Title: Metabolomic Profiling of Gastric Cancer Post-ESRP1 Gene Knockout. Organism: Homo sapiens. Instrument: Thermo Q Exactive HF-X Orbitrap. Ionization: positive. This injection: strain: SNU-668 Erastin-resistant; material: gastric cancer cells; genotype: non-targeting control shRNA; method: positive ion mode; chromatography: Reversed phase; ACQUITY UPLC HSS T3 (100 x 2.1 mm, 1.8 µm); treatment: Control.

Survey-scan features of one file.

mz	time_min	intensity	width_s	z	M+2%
104.063	4.00	9.6e5	8	-	-
172.133	4.01	1.6e6	15	-	-
102.092	4.02	1.1e7	14	-	-
593.705	4.03	2.4e6	19	-	-
170.117	4.03	1.8e6	3	-	-
594.507	4.03	1.5e6	4	-	-
142.122	4.03	1.2e6	6	-	-
188.128	4.03	1.1e6	4	-	-
82.014	4.04	9.5e6	4	-	-
83.086	4.04	5.2e6	9	-	-
747.371	4.05	8.4e5	7	-	-
95.044	4.05	9.4e6	7	-	-
81.053	4.05	2.1e6	88	-	-
165.061	4.05	8.7e5	154	-	-
742.881	4.05	8.3e5	10	-	-
109.101	4.06	1.4e6	58	-	-
742.631	4.06	1.1e6	14	-	-
83.536	4.07	1.1e7	16	-	-
114.073	4.07	9.4e6	6	-	-
652.409	4.07	8.7e5	2	-	-
594.106	4.08	3.5e6	18	-	-
289.157	4.08	2.4e6	4	-	-
495.088	4.08	2.3e6	7	-	-
88.076	4.08	6.8e6	11	-	-
279.170	4.08	1.5e6	4	1	-
100.025	4.09	1.1e7	8	-	-
114.074	4.09	9.6e6	7	-	-
130.017	4.09	4.4e6	23	-	-
511.288	4.10	3.2e6	4	1	59
538.308	4.10	1.6e6	3	-	-
227.677	4.10	8.8e5	3	-	-
475.325	4.11	1.3e7	4	1	6
498.400	4.11	4.1e6	4	1	-
74.033	4.11	2.7e6	12	-	-
470.369	4.11	2.4e6	4	1	-
491.298	4.11	2.0e6	4	1	-
741.879	4.11	1.5e6	8	-	-
325.221	4.11	9.6e5	9	-	-
504.050	4.11	8.2e5	6	-	-
516.313	4.11	7.7e5	2	-	-
